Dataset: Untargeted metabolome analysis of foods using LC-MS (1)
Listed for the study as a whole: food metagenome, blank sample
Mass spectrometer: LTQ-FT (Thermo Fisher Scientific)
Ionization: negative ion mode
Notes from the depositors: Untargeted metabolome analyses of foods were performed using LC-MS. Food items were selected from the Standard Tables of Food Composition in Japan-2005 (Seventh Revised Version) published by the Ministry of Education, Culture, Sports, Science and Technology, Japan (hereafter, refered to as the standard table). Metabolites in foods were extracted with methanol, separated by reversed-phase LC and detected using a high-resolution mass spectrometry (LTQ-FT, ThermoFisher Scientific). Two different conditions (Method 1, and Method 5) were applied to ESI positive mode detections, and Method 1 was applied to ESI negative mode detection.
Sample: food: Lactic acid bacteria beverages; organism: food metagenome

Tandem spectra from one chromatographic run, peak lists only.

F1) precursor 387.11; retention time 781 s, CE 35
M/Z,Height
290.18,62
341.18,502
342.13,1000

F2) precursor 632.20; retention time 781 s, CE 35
M/Z,Height
290.15,1000

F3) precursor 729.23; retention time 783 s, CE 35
M/Z,Height
369.38,297
385.20,1000
386.06,566
387.01,397
503.36,296
639.51,275
669.17,374
683.59,541
708.30,708
709.51,318

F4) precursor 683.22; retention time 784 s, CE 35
M/Z,Height
341.14,1000
342.20,129

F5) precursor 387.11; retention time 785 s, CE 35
M/Z,Height
341.14,1000

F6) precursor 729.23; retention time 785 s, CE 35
M/Z,Height
303.10,143
305.21,125
353.20,197
386.45,1000
387.28,254
479.81,190
505.00,121
524.20,160
557.83,135
638.84,293

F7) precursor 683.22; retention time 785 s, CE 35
M/Z,Height
341.22,1000

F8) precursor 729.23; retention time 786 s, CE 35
M/Z,Height
224.94,185
322.42,344
385.48,175
387.34,1000
388.44,220
567.18,320
571.05,299
604.64,174
665.74,207
691.95,198

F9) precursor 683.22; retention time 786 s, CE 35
M/Z,Height
341.17,1000
342.18,43

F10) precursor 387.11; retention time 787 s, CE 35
M/Z,Height
341.14,1000

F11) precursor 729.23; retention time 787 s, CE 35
M/Z,Height
248.68,405
348.27,341
385.21,782
387.24,448
452.38,298
506.97,544
548.38,472
641.56,475
708.45,1000
711.40,418

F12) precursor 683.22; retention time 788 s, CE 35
M/Z,Height
341.23,1000

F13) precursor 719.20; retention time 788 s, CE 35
M/Z,Height
376.03,663
377.24,585
436.27,576
437.07,348
496.19,318
556.14,669
628.39,725
658.15,1000
659.22,517
700.27,189

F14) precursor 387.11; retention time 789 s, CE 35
M/Z,Height
341.15,1000

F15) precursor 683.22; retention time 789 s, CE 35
M/Z,Height
341.19,1000

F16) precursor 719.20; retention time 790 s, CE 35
M/Z,Height
376.18,330
377.16,809
436.08,1000
437.10,376
556.20,537
557.33,209
574.18,399
628.00,242
658.19,816
659.26,260

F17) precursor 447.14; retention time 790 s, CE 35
M/Z,Height
161.01,122
179.03,341
266.91,95
318.24,286
323.38,147
341.15,1000
386.86,101
393.23,110
411.28,101
429.58,131

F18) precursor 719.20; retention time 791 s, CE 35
M/Z,Height
376.09,303
377.22,647
436.04,1000
437.08,118
556.24,576
574.14,171
628.32,339
658.09,878
659.11,299
700.27,160

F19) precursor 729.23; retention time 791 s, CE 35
M/Z,Height
548.34,784
568.01,343
585.58,521
604.38,1000
624.19,521
630.80,643
640.54,365
642.08,806
669.26,691
711.17,353

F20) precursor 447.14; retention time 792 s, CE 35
M/Z,Height
161.05,125
183.23,89
231.02,73
250.98,92
268.92,91
323.14,108
340.04,186
341.18,1000
410.95,332
429.07,77

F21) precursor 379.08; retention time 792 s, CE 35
M/Z,Height
160.96,53
217.10,78
341.14,1000
342.16,403
343.17,111

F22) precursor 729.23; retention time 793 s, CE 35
M/Z,Height
387.53,524
389.96,443
508.28,397
538.12,225
540.19,415
556.02,313
571.22,1000
640.15,275
642.08,291
709.57,312

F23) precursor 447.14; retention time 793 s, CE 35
M/Z,Height
179.12,400
219.14,318
255.21,252
299.26,222
316.96,223
326.24,293
341.19,1000
399.34,301
402.41,577
429.25,453

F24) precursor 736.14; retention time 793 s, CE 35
M/Z,Height
394.09,87
454.11,1000
514.12,41
556.16,268
574.09,511
676.15,229

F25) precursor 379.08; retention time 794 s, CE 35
M/Z,Height
161.04,41
179.02,43
217.07,89
341.16,1000
342.13,404
343.11,103

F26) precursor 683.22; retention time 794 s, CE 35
M/Z,Height
341.14,1000

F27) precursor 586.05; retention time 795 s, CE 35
M/Z,Height
199.86,331
304.01,1000
396.06,627
406.11,373
424.00,328
452.10,719
482.16,603
498.15,278
526.14,348
568.13,459

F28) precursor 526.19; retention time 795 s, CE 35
M/Z,Height
184.00,1000
341.16,126

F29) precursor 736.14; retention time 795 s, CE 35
M/Z,Height
394.09,75
454.12,1000
514.23,42
556.21,225
574.09,509
676.17,187

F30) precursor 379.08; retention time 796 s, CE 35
M/Z,Height
217.02,89
341.14,1000
342.14,466
343.15,105

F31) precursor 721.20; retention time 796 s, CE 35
M/Z,Height
378.36,565
379.10,1000
436.17,335
475.84,384
517.46,473
559.36,290
561.37,597
630.10,412
660.24,384
661.21,446

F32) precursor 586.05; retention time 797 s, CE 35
M/Z,Height
199.93,381
303.94,1000
396.13,583
406.07,384
424.09,332
452.08,707
482.17,671
498.07,221
526.15,318
568.12,397

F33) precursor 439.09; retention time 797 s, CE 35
M/Z,Height
160.88,143
179.01,93
220.77,49
258.93,1000
260.13,53
277.08,637
341.24,622
379.07,164
393.07,70
421.21,439

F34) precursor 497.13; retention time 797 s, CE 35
M/Z,Height
154.92,1000

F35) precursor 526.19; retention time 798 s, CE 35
M/Z,Height
184.07,1000
341.26,66

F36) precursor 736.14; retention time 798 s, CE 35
M/Z,Height
394.07,86
454.10,1000
556.16,240
574.08,543
676.20,210

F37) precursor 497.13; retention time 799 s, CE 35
M/Z,Height
154.98,1000

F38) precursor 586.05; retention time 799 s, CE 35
M/Z,Height
199.90,385
304.04,1000
396.11,589
406.05,335
424.04,279
452.05,655
482.08,506
498.12,224
526.04,387
568.06,433

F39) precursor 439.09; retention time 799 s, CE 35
M/Z,Height
178.94,132
259.06,1000
277.06,374
340.62,126
341.24,807
349.87,227
351.01,167
393.08,147
395.00,378
421.11,370

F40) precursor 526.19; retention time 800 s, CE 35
M/Z,Height
183.98,1000

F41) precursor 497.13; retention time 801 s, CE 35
M/Z,Height
155.00,1000

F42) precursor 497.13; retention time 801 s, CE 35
M/Z,Height
152.88,56
154.98,1000
155.83,353
190.92,42
290.44,43
292.16,57
378.03,73
399.91,63
455.02,165
480.25,48

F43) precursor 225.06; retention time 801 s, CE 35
M/Z,Height
179.00,1000

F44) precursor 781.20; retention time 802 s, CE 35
M/Z,Height
420.87,503
439.07,1000
453.80,344
469.29,354
573.19,228
579.81,282
643.40,267
647.43,338
659.91,300
691.32,205

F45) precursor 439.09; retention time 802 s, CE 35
M/Z,Height
259.07,1000
277.02,754
335.00,93
341.31,470
348.94,192
349.71,138
350.99,416
393.06,183
394.95,187
420.88,787

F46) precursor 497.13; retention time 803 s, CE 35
M/Z,Height
154.96,1000
155.93,349
362.00,111
364.26,99
393.83,307
400.05,656
408.16,204
454.08,115
479.66,126
480.29,234

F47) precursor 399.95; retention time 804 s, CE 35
M/Z,Height
267.95,223
312.02,1000
355.93,361

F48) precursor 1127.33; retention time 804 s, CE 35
M/Z,Height
971.31,1000

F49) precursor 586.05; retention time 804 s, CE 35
M/Z,Height
199.97,364
304.07,1000
396.11,646
406.02,441
423.99,449
452.09,736
482.10,571
498.12,238
526.20,275
568.13,450

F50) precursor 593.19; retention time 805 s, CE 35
M/Z,Height
251.08,1000

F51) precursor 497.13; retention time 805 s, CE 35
M/Z,Height
154.99,1000
156.07,158
306.11,274
308.04,412
363.87,198
394.12,221
400.09,193
408.11,246
410.06,573
480.20,306

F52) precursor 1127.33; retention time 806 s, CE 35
M/Z,Height
802.62,42
971.26,1000
988.54,40

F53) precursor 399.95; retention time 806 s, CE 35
M/Z,Height
253.78,60
267.86,171
279.77,52
284.02,79
296.16,127
311.98,1000
340.18,82
356.01,876
381.19,51
382.20,80

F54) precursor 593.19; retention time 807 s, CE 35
M/Z,Height
251.08,1000

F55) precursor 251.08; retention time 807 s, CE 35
M/Z,Height
88.95,688
100.93,188
112.93,234
118.89,178
130.97,126
142.98,165
161.04,71
179.00,122
233.07,1000

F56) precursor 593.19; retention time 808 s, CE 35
M/Z,Height
251.10,1000

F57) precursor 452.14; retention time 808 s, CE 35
M/Z,Height
192.09,206
212.12,192
236.14,104
254.10,216
272.11,1000

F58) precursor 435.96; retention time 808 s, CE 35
M/Z,Height
199.97,158
243.89,58
257.91,664
287.92,109
301.87,433
329.76,73
331.94,1000
345.80,258
392.03,348
417.91,894

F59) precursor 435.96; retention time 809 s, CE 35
M/Z,Height
199.91,172
243.85,59
257.90,670
287.97,72
301.80,410
329.85,67
331.89,1000
345.83,198
392.02,365
417.99,802

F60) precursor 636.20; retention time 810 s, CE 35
M/Z,Height
190.97,1000
455.92,109
474.09,127
538.32,125
555.27,107
556.46,124
591.37,774
592.28,252
617.60,223
618.36,329
